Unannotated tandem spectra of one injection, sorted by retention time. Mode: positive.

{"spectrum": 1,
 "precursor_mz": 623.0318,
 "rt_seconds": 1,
 "mz_array": [289.929,331.944,351.950,393.963,413.971,415.967,455.983,457.976,475.989,477.985,540.005,541.007,558.014,623.032],
 "intensity_array": [5.12,9.94,7.17,19.59,12.07,12.08,16.87,5.22,19.15,33.19,89.77,10.29,27.88,100.00]}

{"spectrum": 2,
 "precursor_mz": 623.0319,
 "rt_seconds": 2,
 "mz_array": [289.931,331.943,351.950,393.963,413.971,415.965,455.982,457.979,475.990,477.985,540.004,541.007,558.015,623.032],
 "intensity_array": [5.59,9.60,7.39,17.85,12.48,12.58,17.31,3.79,18.52,31.14,83.80,8.96,28.39,100.00]}

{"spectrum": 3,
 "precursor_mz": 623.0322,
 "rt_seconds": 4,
 "mz_array": [289.931,331.944,351.951,393.963,413.970,415.965,455.982,457.978,475.989,477.985,540.003,541.007,558.015,623.032],
 "intensity_array": [5.03,7.73,7.43,18.00,11.57,11.57,15.65,5.96,17.68,30.65,79.82,9.81,26.83,100.00]}

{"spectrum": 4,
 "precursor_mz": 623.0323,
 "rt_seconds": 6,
 "mz_array": [289.930,331.943,351.950,393.963,413.970,415.966,455.983,457.977,475.989,477.985,540.004,541.007,558.015,623.032],
 "intensity_array": [5.68,11.62,7.01,21.27,12.19,11.78,18.90,4.84,20.55,35.40,91.29,12.12,31.50,100.00]}

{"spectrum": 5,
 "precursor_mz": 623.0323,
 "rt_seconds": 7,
 "mz_array": [289.930,331.943,351.951,393.963,413.970,415.965,455.982,457.978,475.989,477.985,540.004,541.007,558.016,623.032],
 "intensity_array": [5.38,9.72,6.08,17.35,11.58,10.93,15.81,4.70,17.70,31.66,82.64,9.79,27.84,100.00]}

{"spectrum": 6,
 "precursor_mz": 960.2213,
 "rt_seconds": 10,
 "mz_array": [339.183,340.187,341.199,342.199,343.215,357.195,644.012,645.011,646.009],
 "intensity_array": [69.78,21.94,50.15,11.18,7.90,15.14,100.00,10.52,2.28]}

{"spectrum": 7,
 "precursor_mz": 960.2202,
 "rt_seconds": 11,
 "mz_array": [339.184,340.186,341.199,342.203,343.212,357.194,358.199,622.023,644.012,645.016,646.025],
 "intensity_array": [47.66,15.87,54.15,9.68,6.33,9.52,3.94,2.60,100.00,14.59,3.38]}

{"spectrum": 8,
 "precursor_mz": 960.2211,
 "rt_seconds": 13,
 "mz_array": [339.181,340.185,341.199,342.197,342.856,343.213,344.222,357.196,358.196,461.878,644.012,645.016],
 "intensity_array": [67.19,20.14,44.46,13.95,2.06,7.31,3.41,8.15,4.39,2.36,100.00,8.71]}

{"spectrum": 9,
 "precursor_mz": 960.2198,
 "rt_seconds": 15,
 "mz_array": [80.913,137.028,325.196,337.115,339.183,340.186,341.198,342.203,343.215,357.194,644.013,645.018],
 "intensity_array": [8.52,3.88,4.29,3.83,52.73,21.28,73.10,14.43,10.03,10.21,100.00,16.58]}

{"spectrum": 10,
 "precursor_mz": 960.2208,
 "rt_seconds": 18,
 "mz_array": [337.164,339.183,340.189,341.198,342.202,343.211,357.195,622.034,644.011,645.013,646.007],
 "intensity_array": [2.29,57.23,12.70,47.41,10.67,8.92,12.05,2.43,100.00,12.34,2.84]}

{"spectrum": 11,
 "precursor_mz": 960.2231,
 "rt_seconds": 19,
 "mz_array": [226.934,337.166,339.182,340.188,341.198,342.199,343.174,343.214,357.194,622.024,644.011,645.015,646.016,752.724],
 "intensity_array": [2.12,4.19,64.26,8.40,47.66,10.11,2.37,7.25,10.47,2.07,100.00,14.89,3.47,2.32]}

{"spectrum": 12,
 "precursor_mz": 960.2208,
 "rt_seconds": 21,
 "mz_array": [339.184,340.184,341.198,342.200,343.217,357.196,358.196,361.230,622.023,644.012,644.946,645.020,646.015],
 "intensity_array": [60.50,10.97,49.19,9.42,4.26,8.45,3.83,2.16,3.13,100.00,2.05,19.59,2.16]}

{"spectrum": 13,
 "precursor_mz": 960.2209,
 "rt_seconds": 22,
 "mz_array": [325.201,339.183,340.190,341.199,342.199,343.214,357.199,358.195,622.027,644.010,645.017,646.024],
 "intensity_array": [2.60,65.48,15.83,62.50,9.74,6.00,9.89,2.08,2.54,100.00,17.21,5.76]}

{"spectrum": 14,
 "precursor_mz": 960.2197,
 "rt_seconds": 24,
 "mz_array": [324.198,337.158,339.181,340.187,341.198,342.203,343.213,344.212,357.194,358.198,622.028,644.011,645.014,646.017],
 "intensity_array": [2.24,2.21,69.53,17.79,50.54,10.72,13.00,2.38,10.00,5.97,3.79,100.00,23.10,2.77]}

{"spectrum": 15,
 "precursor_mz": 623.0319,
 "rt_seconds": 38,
 "mz_array": [289.930,331.943,351.951,393.963,413.971,415.965,455.982,457.979,475.989,477.985,540.004,541.007,558.015,623.032],
 "intensity_array": [5.57,10.19,6.32,19.42,11.30,10.14,16.22,5.37,19.54,30.58,80.50,9.61,27.17,100.00]}

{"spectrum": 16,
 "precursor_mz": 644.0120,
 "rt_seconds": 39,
 "mz_array": [188.896,325.201,326.204,327.222,328.223,339.177,340.186,341.200,342.199,343.205,357.193,602.021,622.028,644.012],
 "intensity_array": [7.06,38.57,10.79,35.40,13.10,7.54,8.89,22.62,8.01,6.19,6.35,32.47,10.63,100.00]}

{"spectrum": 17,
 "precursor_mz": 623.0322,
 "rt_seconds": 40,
 "mz_array": [289.931,331.943,351.950,393.963,413.971,415.966,455.982,457.977,475.989,477.985,540.004,541.007,558.015,623.033],
 "intensity_array": [6.04,9.39,6.88,18.44,14.50,10.17,17.02,4.66,15.95,29.22,84.41,8.83,28.58,100.00]}

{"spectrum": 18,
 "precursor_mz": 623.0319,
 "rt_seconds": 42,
 "mz_array": [289.931,331.943,351.952,393.963,413.971,415.965,455.982,457.978,475.989,477.985,540.003,541.006,558.015,623.032],
 "intensity_array": [5.11,9.98,8.02,21.73,12.32,12.25,15.81,6.47,18.24,31.95,88.16,10.78,28.55,100.00]}

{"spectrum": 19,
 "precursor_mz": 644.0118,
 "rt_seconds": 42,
 "mz_array": [323.188,325.203,326.208,327.218,328.224,339.180,341.200,342.192,343.210,495.985,538.004,602.022,622.030,644.012],
 "intensity_array": [5.11,18.65,7.21,27.64,18.44,21.85,19.95,5.11,5.45,5.24,7.90,45.00,8.51,100.00]}

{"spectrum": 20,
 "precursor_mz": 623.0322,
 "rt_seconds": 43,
 "mz_array": [289.931,331.943,351.950,393.963,413.970,415.966,455.982,457.980,475.990,477.985,540.004,541.006,558.014,623.032],
 "intensity_array": [4.47,8.28,6.09,17.61,13.20,10.35,15.12,4.51,16.27,29.39,78.23,9.46,26.15,100.00]}

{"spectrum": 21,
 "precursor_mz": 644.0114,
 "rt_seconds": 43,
 "mz_array": [325.203,326.200,327.217,328.184,328.225,339.183,340.184,341.193,342.204,343.162,371.138,602.018,622.033,644.010],
 "intensity_array": [21.51,7.34,32.01,5.36,11.60,7.56,5.58,14.83,13.88,5.80,5.87,33.84,13.81,100.00]}

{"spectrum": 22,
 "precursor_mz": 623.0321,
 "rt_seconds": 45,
 "mz_array": [289.931,331.942,351.950,393.963,413.970,415.965,455.983,457.978,475.990,477.986,540.004,541.006,558.015,623.032],
 "intensity_array": [5.69,10.55,7.74,16.93,11.87,11.59,16.15,4.93,20.55,31.05,84.49,8.75,26.91,100.00]}

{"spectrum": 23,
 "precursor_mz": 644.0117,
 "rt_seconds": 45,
 "mz_array": [325.204,327.217,328.222,329.227,339.181,341.195,480.841,582.008,602.023,622.024,637.985,639.989,644.009],
 "intensity_array": [25.54,38.09,18.36,5.81,14.17,31.59,5.55,8.62,30.66,6.74,5.55,6.15,100.00]}

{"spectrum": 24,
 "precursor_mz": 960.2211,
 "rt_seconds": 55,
 "mz_array": [325.200,339.181,340.184,341.197,342.204,343.215,357.196,622.031,644.011,645.014,646.017],
 "intensity_array": [3.12,57.76,17.16,38.57,13.94,3.17,8.86,5.01,100.00,10.86,2.05]}

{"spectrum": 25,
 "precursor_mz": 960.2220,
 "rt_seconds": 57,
 "mz_array": [327.219,335.169,339.184,340.185,341.200,342.206,343.214,357.195,622.029,644.010,645.016],
 "intensity_array": [2.17,2.03,54.59,17.16,40.48,6.82,7.24,9.65,5.13,100.00,13.95]}

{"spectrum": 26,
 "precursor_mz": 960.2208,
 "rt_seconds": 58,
 "mz_array": [339.184,340.191,341.198,342.202,343.212,344.216,357.193,622.027,644.011,645.014,646.010],
 "intensity_array": [64.45,13.17,44.87,9.81,9.32,3.21,7.89,3.26,100.00,12.26,3.09]}

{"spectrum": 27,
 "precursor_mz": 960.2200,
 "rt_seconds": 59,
 "mz_array": [339.182,340.187,341.199,342.203,343.215,357.196,644.010,645.012,705.984],
 "intensity_array": [60.45,12.72,47.58,9.75,8.96,7.75,100.00,10.24,2.68]}

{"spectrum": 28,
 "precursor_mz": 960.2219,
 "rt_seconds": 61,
 "mz_array": [323.192,339.183,340.191,341.197,342.205,343.215,357.199,644.011,645.015,646.012],
 "intensity_array": [2.18,56.59,8.15,44.73,9.88,11.88,8.23,100.00,18.48,2.45]}

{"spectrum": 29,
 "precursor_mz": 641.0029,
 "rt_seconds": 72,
 "mz_array": [288.902,323.155,323.189,324.191,325.201,326.207,327.221,339.178,340.183,341.197,387.179,602.020,603.022,622.024],
 "intensity_array": [11.07,12.81,12.40,12.67,77.20,13.87,43.07,31.32,11.87,36.67,12.67,100.00,17.07,23.33]}

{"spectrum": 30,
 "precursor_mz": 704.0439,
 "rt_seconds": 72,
 "mz_array": [82.987,325.204,339.179,355.179,371.180,373.197,387.172,387.246,388.186,389.188,602.028,622.021,644.014,645.007],
 "intensity_array": [5.85,6.74,5.93,7.23,7.39,5.61,11.78,8.45,5.61,16.09,12.76,18.76,100.00,18.93]}

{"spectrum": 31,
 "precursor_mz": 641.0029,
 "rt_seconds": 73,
 "mz_array": [323.145,323.187,324.194,325.203,326.203,327.219,339.183,341.199,342.206,357.197,387.175,602.023,622.025,640.995],
 "intensity_array": [16.66,33.64,14.11,65.04,22.67,100.00,37.55,32.59,14.87,16.66,13.96,94.58,25.68,16.06]}

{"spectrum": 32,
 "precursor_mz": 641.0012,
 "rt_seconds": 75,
 "mz_array": [324.191,325.202,326.209,327.184,327.218,328.222,339.179,341.199,482.097,602.019,603.034,622.021,634.728,640.994],
 "intensity_array": [14.33,66.36,20.51,10.11,100.00,12.98,31.37,49.93,10.86,43.58,13.72,26.10,11.46,13.12]}

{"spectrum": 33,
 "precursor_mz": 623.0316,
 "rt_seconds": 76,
 "mz_array": [289.929,331.944,351.950,353.948,393.963,413.970,415.966,455.983,475.989,477.985,540.004,541.007,558.015,623.032],
 "intensity_array": [5.99,9.85,8.01,5.44,18.78,12.81,12.03,16.51,18.83,33.65,84.25,10.35,27.68,100.00]}

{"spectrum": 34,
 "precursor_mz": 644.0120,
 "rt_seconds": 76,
 "mz_array": [325.203,325.950,327.217,328.230,339.180,341.201,343.218,473.871,518.003,582.020,602.027,622.018,644.010],
 "intensity_array": [33.50,5.33,52.69,9.20,4.89,25.54,5.26,4.96,7.37,5.40,32.76,13.21,100.00]}

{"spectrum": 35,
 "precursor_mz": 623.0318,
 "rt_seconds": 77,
 "mz_array": [289.930,331.943,351.950,393.963,413.970,415.966,455.983,457.979,475.989,477.985,540.004,541.005,558.014,623.031],
 "intensity_array": [5.03,8.15,7.42,20.77,13.65,14.68,16.72,5.60,20.45,35.58,85.14,9.75,28.46,100.00]}

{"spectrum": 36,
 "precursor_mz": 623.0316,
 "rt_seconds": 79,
 "mz_array": [289.930,331.943,351.951,393.963,413.970,415.966,455.982,457.978,475.988,477.985,540.004,541.006,558.015,623.032],
 "intensity_array": [6.29,8.97,8.05,20.03,12.38,12.12,18.07,6.57,17.72,33.71,90.80,10.05,29.38,100.00]}

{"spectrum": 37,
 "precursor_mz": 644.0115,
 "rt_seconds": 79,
 "mz_array": [325.204,326.209,327.218,328.223,339.182,341.196,342.194,343.208,582.030,602.021,603.021,622.032,623.035,644.016],
 "intensity_array": [38.84,7.14,44.68,7.14,13.18,23.06,5.22,5.35,6.79,39.06,7.34,16.61,4.60,100.00]}

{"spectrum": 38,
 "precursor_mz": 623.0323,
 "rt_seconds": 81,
 "mz_array": [289.930,331.943,351.950,393.963,413.971,415.965,455.982,457.978,475.989,477.985,540.004,541.007,558.015,623.031],
 "intensity_array": [5.44,7.97,6.71,15.86,11.11,10.68,13.44,4.69,17.53,29.84,78.93,8.94,27.85,100.00]}

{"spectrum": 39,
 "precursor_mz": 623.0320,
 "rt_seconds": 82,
 "mz_array": [289.931,331.943,351.951,393.963,413.970,415.966,455.983,457.980,475.989,477.986,540.004,541.007,558.015,623.032],
 "intensity_array": [5.72,11.21,7.50,20.27,11.65,12.96,16.45,6.24,19.42,31.45,83.09,11.20,29.74,100.00]}

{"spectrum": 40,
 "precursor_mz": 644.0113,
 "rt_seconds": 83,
 "mz_array": [182.068,325.203,326.207,327.146,327.218,328.227,329.199,339.181,340.189,341.198,342.202,582.004,602.022,644.008],
 "intensity_array": [5.97,26.15,15.15,7.79,55.66,8.96,7.35,9.69,7.72,22.51,8.15,8.52,52.49,100.00]}

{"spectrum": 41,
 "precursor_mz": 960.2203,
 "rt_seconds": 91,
 "mz_array": [339.182,340.188,341.198,342.200,343.211,357.194,358.198,359.221,622.027,644.011,645.010,646.015],
 "intensity_array": [66.21,15.44,54.39,12.68,3.54,8.45,5.00,2.07,2.56,100.00,13.09,2.62]}

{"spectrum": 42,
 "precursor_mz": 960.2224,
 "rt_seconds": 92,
 "mz_array": [339.183,340.182,341.198,342.206,343.175,343.221,357.194,358.200,644.013,645.015,744.807],
 "intensity_array": [52.25,12.14,56.35,13.51,2.06,4.38,8.73,2.70,100.00,15.55,2.06]}

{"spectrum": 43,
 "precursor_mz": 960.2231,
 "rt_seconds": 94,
 "mz_array": [339.141,339.181,340.185,341.200,342.203,343.178,343.218,357.193,358.198,359.206,622.022,644.010,645.014],
 "intensity_array": [3.13,55.81,12.62,61.96,7.77,2.59,4.39,12.60,2.08,2.00,3.16,100.00,18.19]}

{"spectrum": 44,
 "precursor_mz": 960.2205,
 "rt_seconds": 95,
 "mz_array": [339.182,340.183,341.197,342.204,343.215,357.193,584.473,644.010,645.012],
 "intensity_array": [64.11,15.03,52.93,13.15,11.76,11.90,2.26,100.00,12.32]}

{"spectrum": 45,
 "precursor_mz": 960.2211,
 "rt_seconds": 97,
 "mz_array": [325.160,337.169,339.184,340.186,341.198,342.201,343.176,343.213,357.198,358.197,622.038,644.013,645.013,752.563],
 "intensity_array": [2.48,3.20,56.69,14.17,47.92,14.03,2.90,6.58,11.66,2.63,4.10,100.00,16.83,2.51]}

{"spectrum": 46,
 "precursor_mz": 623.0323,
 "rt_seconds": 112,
 "mz_array": [289.931,331.943,351.950,393.963,413.969,415.967,455.984,457.978,475.990,477.985,540.004,541.006,558.015,623.032],
 "intensity_array": [5.41,8.83,6.28,19.59,11.17,10.82,14.32,5.74,18.83,34.56,84.08,10.18,27.73,100.00]}

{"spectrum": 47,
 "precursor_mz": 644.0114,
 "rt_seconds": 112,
 "mz_array": [232.886,325.200,326.201,327.216,328.222,339.182,341.199,342.201,343.217,540.002,582.021,602.018,622.039,644.013],
 "intensity_array": [6.08,22.39,19.42,52.69,14.90,18.75,13.27,7.19,6.97,7.26,7.93,29.66,7.93,100.00]}

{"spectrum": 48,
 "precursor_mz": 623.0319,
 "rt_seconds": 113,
 "mz_array": [289.929,331.943,351.951,393.963,413.970,415.966,455.982,457.977,475.989,477.985,540.003,541.005,558.015,623.031],
 "intensity_array": [5.48,9.77,7.03,17.77,12.02,12.47,16.52,5.70,19.16,34.93,87.50,9.25,29.23,100.00]}

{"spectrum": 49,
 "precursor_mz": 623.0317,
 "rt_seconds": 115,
 "mz_array": [289.930,331.943,351.949,393.964,413.971,415.965,455.982,457.978,475.989,477.985,540.004,541.006,558.015,623.032],
 "intensity_array": [5.36,10.13,7.39,18.28,9.75,11.53,16.44,5.58,18.46,33.97,82.48,9.19,28.44,100.00]}

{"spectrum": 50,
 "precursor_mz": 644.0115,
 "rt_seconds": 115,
 "mz_array": [262.906,325.202,326.207,327.220,339.179,341.201,362.232,540.004,602.022,603.017,622.014,644.009],
 "intensity_array": [5.40,20.19,13.83,51.03,17.09,27.73,5.25,5.88,39.04,6.36,8.03,100.00]}

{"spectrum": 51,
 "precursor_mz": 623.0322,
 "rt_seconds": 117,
 "mz_array": [289.931,331.942,351.952,393.962,413.970,415.967,455.982,457.978,475.989,477.986,540.004,541.006,558.015,623.032],
 "intensity_array": [5.07,9.11,6.07,16.75,10.05,11.21,15.58,5.13,17.53,30.29,81.05,8.90,25.96,100.00]}

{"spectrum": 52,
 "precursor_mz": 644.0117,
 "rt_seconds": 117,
 "mz_array": [319.002,325.202,326.204,327.179,327.217,328.220,329.195,339.178,341.198,342.203,602.023,603.028,622.023,644.012],
 "intensity_array": [7.31,16.55,7.64,5.56,44.51,12.47,6.77,17.16,20.04,6.10,43.70,8.98,5.97,100.00]}

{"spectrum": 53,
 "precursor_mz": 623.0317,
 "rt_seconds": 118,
 "mz_array": [289.932,331.944,351.950,393.963,413.969,415.967,455.983,457.979,475.990,477.985,540.004,541.006,558.014,623.031],
 "intensity_array": [6.26,9.44,7.55,19.22,12.66,11.90,16.74,5.07,18.62,32.75,87.56,9.82,26.79,100.00]}

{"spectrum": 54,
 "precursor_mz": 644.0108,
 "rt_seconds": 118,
 "mz_array": [247.923,325.202,326.213,327.219,328.219,329.197,336.868,339.177,340.179,341.200,343.210,602.023,603.022,644.010],
 "intensity_array": [4.82,37.70,8.15,36.08,9.78,5.84,5.16,10.94,5.91,30.91,8.63,41.16,7.07,100.00]}

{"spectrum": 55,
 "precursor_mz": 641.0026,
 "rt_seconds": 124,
 "mz_array": [323.188,325.204,326.211,327.221,339.186,340.186,341.194,515.138,525.478,583.016,602.026,603.038,622.031],
 "intensity_array": [11.54,70.61,10.77,93.07,11.08,32.76,20.92,11.23,10.16,10.93,100.00,14.77,28.47]}

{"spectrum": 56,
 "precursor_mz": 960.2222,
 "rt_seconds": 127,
 "mz_array": [337.170,339.183,340.186,341.196,342.201,343.214,357.194,358.198,622.031,644.011,645.015,646.021],
 "intensity_array": [3.18,58.35,14.34,47.46,9.27,3.89,8.99,3.91,2.17,100.00,13.35,3.31]}

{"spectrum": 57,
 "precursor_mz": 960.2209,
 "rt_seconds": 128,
 "mz_array": [325.205,339.184,340.188,341.196,342.202,343.218,357.194,622.033,644.010,645.009,709.729,740.591],
 "intensity_array": [2.19,63.67,15.69,48.34,18.02,4.89,6.75,2.86,100.00,7.86,2.17,2.39]}

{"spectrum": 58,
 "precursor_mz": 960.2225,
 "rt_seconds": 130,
 "mz_array": [337.162,339.183,340.188,341.197,342.203,343.217,344.224,345.247,357.193,358.202,622.025,644.011,645.018,646.007],
 "intensity_array": [5.92,65.28,15.42,49.32,12.88,8.90,3.57,2.00,7.81,2.53,4.45,100.00,16.21,3.09]}

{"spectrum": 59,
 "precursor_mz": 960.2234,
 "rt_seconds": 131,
 "mz_array": [90.943,337.166,339.136,339.182,340.187,341.200,342.204,343.214,345.228,357.192,644.010,645.008,646.049],
 "intensity_array": [3.45,2.19,2.43,67.19,14.18,47.92,12.19,11.76,2.03,10.74,100.00,17.66,2.34]}

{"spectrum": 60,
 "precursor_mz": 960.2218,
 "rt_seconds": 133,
 "mz_array": [226.935,339.183,340.181,341.196,342.202,343.215,345.230,357.192,622.024,644.010,645.016,646.028],
 "intensity_array": [2.32,64.50,9.92,41.77,17.68,13.05,2.22,11.59,3.42,100.00,8.72,2.09]}

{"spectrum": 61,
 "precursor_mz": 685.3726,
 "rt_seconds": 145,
 "mz_array": [339.181,341.200,342.202,355.190,357.193,367.219,369.158,370.163,371.173,372.182,374.199,387.160,622.024,685.375],
 "intensity_array": [5.28,3.99,1.28,1.96,1.42,1.86,37.67,5.10,3.42,1.54,1.55,1.50,4.97,100.00]}

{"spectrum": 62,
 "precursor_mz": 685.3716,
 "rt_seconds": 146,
 "mz_array": [288.914,316.942,339.185,341.199,369.159,369.234,370.161,371.171,373.145,385.227,602.025,603.064,622.023,685.372],
 "intensity_array": [2.29,1.95,2.82,5.96,58.35,2.05,10.66,8.76,2.54,1.85,3.39,1.80,9.06,100.00]}

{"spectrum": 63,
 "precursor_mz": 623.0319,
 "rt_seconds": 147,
 "mz_array": [289.930,331.942,351.951,393.963,413.970,415.966,455.983,457.978,475.990,477.984,540.003,541.007,558.015,623.032],
 "intensity_array": [5.28,10.45,6.50,19.29,11.73,13.00,16.04,5.87,18.52,34.77,84.33,9.38,28.02,100.00]}

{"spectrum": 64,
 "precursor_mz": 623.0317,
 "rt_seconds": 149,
 "mz_array": [289.931,331.943,351.950,393.963,413.970,415.966,455.982,457.979,475.990,477.985,540.003,541.007,558.016,623.032],
 "intensity_array": [5.31,9.89,6.63,18.07,11.89,12.05,15.53,5.50,19.93,31.82,85.98,9.62,28.72,100.00]}

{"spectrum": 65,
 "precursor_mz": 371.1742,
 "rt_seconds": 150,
 "mz_array": [159.094,229.906,243.925,267.923,271.915,311.931,325.129,326.130,337.167,339.147,354.168,355.948,369.207,371.175],
 "intensity_array": [7.14,11.46,12.14,7.21,9.48,7.59,100.00,16.92,7.21,17.53,7.21,10.17,9.41,34.38]}

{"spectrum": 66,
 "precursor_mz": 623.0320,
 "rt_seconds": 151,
 "mz_array": [289.930,331.944,351.951,393.963,413.970,415.965,455.983,457.976,475.988,477.985,540.003,541.005,558.014,623.031],
 "intensity_array": [5.41,9.61,6.57,19.12,11.96,12.08,15.98,5.82,20.89,34.14,82.50,10.05,26.28,100.00]}

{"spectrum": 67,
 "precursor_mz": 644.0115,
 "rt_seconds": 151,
 "mz_array": [324.134,325.203,326.207,327.219,327.969,339.183,341.198,343.203,521.990,602.025,644.010],
 "intensity_array": [5.24,28.93,11.61,35.38,5.47,8.05,15.42,9.49,7.06,28.10,100.00]}

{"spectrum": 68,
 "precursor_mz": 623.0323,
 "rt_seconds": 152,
 "mz_array": [289.930,331.943,351.950,393.962,413.970,415.966,455.982,457.978,475.989,477.985,540.003,541.008,558.015,623.031],
 "intensity_array": [5.26,11.63,6.66,19.15,12.99,10.73,17.16,4.77,18.78,33.99,85.46,9.56,30.57,100.00]}

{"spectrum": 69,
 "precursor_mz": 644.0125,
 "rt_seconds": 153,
 "mz_array": [108.058,325.206,326.203,327.218,328.218,339.183,341.194,342.199,343.215,455.984,602.021,603.027,637.972,644.011],
 "intensity_array": [6.07,29.42,5.65,57.86,12.54,10.74,12.79,11.23,7.05,11.23,37.70,8.44,5.74,100.00]}

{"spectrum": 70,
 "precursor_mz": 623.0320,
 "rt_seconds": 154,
 "mz_array": [289.930,331.942,351.951,393.963,413.969,415.966,455.982,457.980,475.990,477.985,540.004,541.008,558.016,623.032],
 "intensity_array": [4.89,9.99,8.25,19.24,11.74,9.89,16.93,5.22,17.85,32.11,86.25,10.69,29.63,100.00]}

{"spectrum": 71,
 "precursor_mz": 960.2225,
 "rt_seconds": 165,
 "mz_array": [187.052,339.184,340.184,341.200,342.202,343.212,357.192,358.199,481.823,622.032,624.788,644.012,645.019],
 "intensity_array": [3.34,74.22,15.97,63.43,9.17,14.17,13.21,4.65,3.73,7.90,3.16,100.00,21.19]}

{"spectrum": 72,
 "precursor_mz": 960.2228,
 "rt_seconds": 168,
 "mz_array": [339.183,340.189,341.199,342.199,343.214,345.240,357.193,358.194,541.802,644.010,645.014,778.214],
 "intensity_array": [44.31,18.65,49.68,9.58,8.88,4.01,10.32,5.14,3.04,100.00,12.11,2.65]}

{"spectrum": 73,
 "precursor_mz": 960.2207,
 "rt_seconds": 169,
 "mz_array": [163.060,339.184,340.186,341.199,342.201,343.213,357.196,501.573,622.032,644.013,645.014],
 "intensity_array": [2.64,67.58,11.52,56.98,10.25,15.19,4.86,2.40,7.61,100.00,16.74]}

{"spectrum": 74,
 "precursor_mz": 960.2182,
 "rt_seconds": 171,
 "mz_array": [158.943,226.937,339.184,340.186,341.198,342.202,343.173,343.213,345.229,357.193,622.028,644.011,645.011,646.018],
 "intensity_array": [2.38,2.87,42.97,13.90,42.94,3.32,2.76,9.54,2.80,9.19,2.38,100.00,10.55,3.42]}

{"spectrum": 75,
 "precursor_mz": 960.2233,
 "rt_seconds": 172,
 "mz_array": [90.946,337.117,339.183,340.188,341.199,342.199,343.174,343.209,357.185,438.741,622.029,643.939,644.009,645.013],
 "intensity_array": [2.27,2.08,49.93,9.39,50.49,7.22,3.41,6.93,4.54,2.27,2.74,2.65,100.00,12.89]}

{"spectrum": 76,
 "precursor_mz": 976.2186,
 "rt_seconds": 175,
 "mz_array": [339.183,353.168,355.179,356.182,357.194,358.196,359.208,373.194,644.010,645.019],
 "intensity_array": [5.33,5.58,48.36,9.95,45.02,11.49,6.79,8.12,100.00,7.45]}

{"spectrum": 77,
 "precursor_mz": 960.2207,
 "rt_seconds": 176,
 "mz_array": [325.208,337.169,339.183,340.189,341.199,342.203,343.215,357.195,358.195,359.214,622.045,644.010,645.020,646.005],
 "intensity_array": [3.42,3.56,76.27,12.30,74.51,19.24,4.69,18.90,4.39,3.76,5.08,100.00,9.33,3.52]}

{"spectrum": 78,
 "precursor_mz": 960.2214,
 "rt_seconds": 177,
 "mz_array": [226.932,337.166,339.184,340.186,341.199,342.197,343.210,357.193,358.206,644.010,645.018,695.786,719.620,810.702],
 "intensity_array": [3.48,3.95,57.76,16.67,57.91,6.99,12.13,9.17,2.73,100.00,14.66,2.81,2.61,4.19]}

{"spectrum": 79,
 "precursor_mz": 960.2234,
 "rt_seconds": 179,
 "mz_array": [337.159,339.183,340.185,341.199,342.201,343.214,344.213,357.195,612.652,622.026,644.011,645.013],
 "intensity_array": [2.36,58.89,16.63,51.66,10.87,8.42,2.46,5.05,3.10,2.42,100.00,13.39]}

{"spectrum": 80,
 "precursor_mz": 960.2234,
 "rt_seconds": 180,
 "mz_array": [337.169,339.186,340.184,341.197,342.203,343.210,344.219,345.227,357.194,358.214,622.034,644.013,645.015,646.007],
 "intensity_array": [4.19,67.43,20.20,54.15,14.23,7.82,3.56,2.82,15.76,3.34,3.78,100.00,20.51,2.56]}

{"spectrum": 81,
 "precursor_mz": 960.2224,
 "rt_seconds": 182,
 "mz_array": [325.207,337.164,339.183,340.184,341.197,342.199,343.212,357.181,358.203,598.851,644.013,645.011,696.383,727.817],
 "intensity_array": [3.12,4.04,79.25,7.55,55.37,13.76,10.33,3.00,3.73,2.86,100.00,16.66,3.43,3.04]}

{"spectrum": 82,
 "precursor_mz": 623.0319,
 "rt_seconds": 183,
 "mz_array": [289.932,331.942,351.949,393.962,413.970,415.966,455.983,457.979,475.990,477.984,540.004,541.007,558.016,623.032],
 "intensity_array": [5.78,9.78,7.11,16.83,12.16,11.44,15.30,4.66,20.37,30.00,77.63,9.16,27.55,100.00]}

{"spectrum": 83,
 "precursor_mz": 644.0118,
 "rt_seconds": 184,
 "mz_array": [315.142,323.203,325.202,327.218,328.227,339.180,341.198,342.210,343.209,404.856,450.894,602.021,622.040,644.012],
 "intensity_array": [4.29,4.29,8.80,27.59,9.64,4.40,11.28,8.58,4.29,5.30,4.46,31.08,5.64,100.00]}

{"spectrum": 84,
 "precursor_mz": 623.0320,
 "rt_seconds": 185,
 "mz_array": [289.930,331.943,351.950,393.963,413.970,415.966,455.982,457.976,475.989,477.984,540.004,541.005,558.016,623.032],
 "intensity_array": [4.87,9.40,6.47,18.77,10.74,10.84,16.22,4.59,16.82,30.74,82.47,7.79,28.23,100.00]}

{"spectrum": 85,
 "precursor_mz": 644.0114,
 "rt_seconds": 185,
 "mz_array": [325.207,326.205,327.182,327.217,328.225,339.183,341.202,343.212,472.857,528.909,602.025,622.037,639.971,644.012],
 "intensity_array": [24.58,8.98,8.81,32.13,11.16,11.91,18.12,8.98,5.87,6.21,23.91,8.06,7.30,100.00]}

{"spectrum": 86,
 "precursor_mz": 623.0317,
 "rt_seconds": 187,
 "mz_array": [289.930,331.943,351.951,393.963,413.970,415.965,455.984,457.979,475.990,477.985,540.003,541.005,558.015,623.031],
 "intensity_array": [5.59,9.76,6.37,17.57,12.42,11.62,17.25,5.34,18.57,32.21,81.77,8.59,27.71,100.00]}

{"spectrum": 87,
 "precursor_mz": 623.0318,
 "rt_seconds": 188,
 "mz_array": [289.930,331.943,351.950,393.964,413.970,415.966,455.982,457.979,475.989,477.985,540.004,541.007,558.015,623.032],
 "intensity_array": [5.76,8.25,7.40,18.38,11.63,12.00,15.51,4.91,15.82,31.90,83.05,10.74,27.21,100.00]}

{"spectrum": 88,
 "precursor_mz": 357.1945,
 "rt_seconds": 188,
 "mz_array": [145.077,162.896,195.052,214.934,220.916,232.908,295.191,313.201,314.205,339.186,340.182,355.179,357.194],
 "intensity_array": [6.90,7.13,5.06,7.43,5.21,9.12,30.35,100.00,18.54,13.10,5.98,15.86,95.12]}

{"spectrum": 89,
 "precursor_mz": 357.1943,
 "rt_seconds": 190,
 "mz_array": [95.016,105.038,171.100,173.074,241.008,295.190,313.203,314.205,314.886,315.208,339.180,355.183,355.216,357.195],
 "intensity_array": [5.26,6.87,6.54,5.46,5.12,17.72,98.93,12.46,5.12,5.93,9.37,14.09,8.36,100.00]}

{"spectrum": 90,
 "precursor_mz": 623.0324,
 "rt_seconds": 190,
 "mz_array": [289.929,331.943,351.951,393.962,413.970,415.965,455.982,457.979,475.989,477.985,540.004,541.007,558.015,623.032],
 "intensity_array": [5.45,8.63,6.72,16.61,10.08,9.76,14.67,4.41,16.86,32.05,77.45,10.42,24.87,100.00]}

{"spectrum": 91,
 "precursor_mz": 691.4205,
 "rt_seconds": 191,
 "mz_array": [295.195,313.202,314.207,339.183,355.177,355.216,356.179,356.218,357.193,358.197,359.210,375.206,376.210],
 "intensity_array": [2.02,16.13,6.07,3.04,11.58,14.36,2.69,4.63,100.00,18.37,6.89,12.65,3.16]}

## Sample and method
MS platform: maXis
Method: C18 reverse phase, ESI positive, maXis
Extract: dichloromethane-methanol (1:1)
Material: cembrane diterpene reference compounds
Run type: standard
Data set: Sarcophyton coral samples from Palau
Accession: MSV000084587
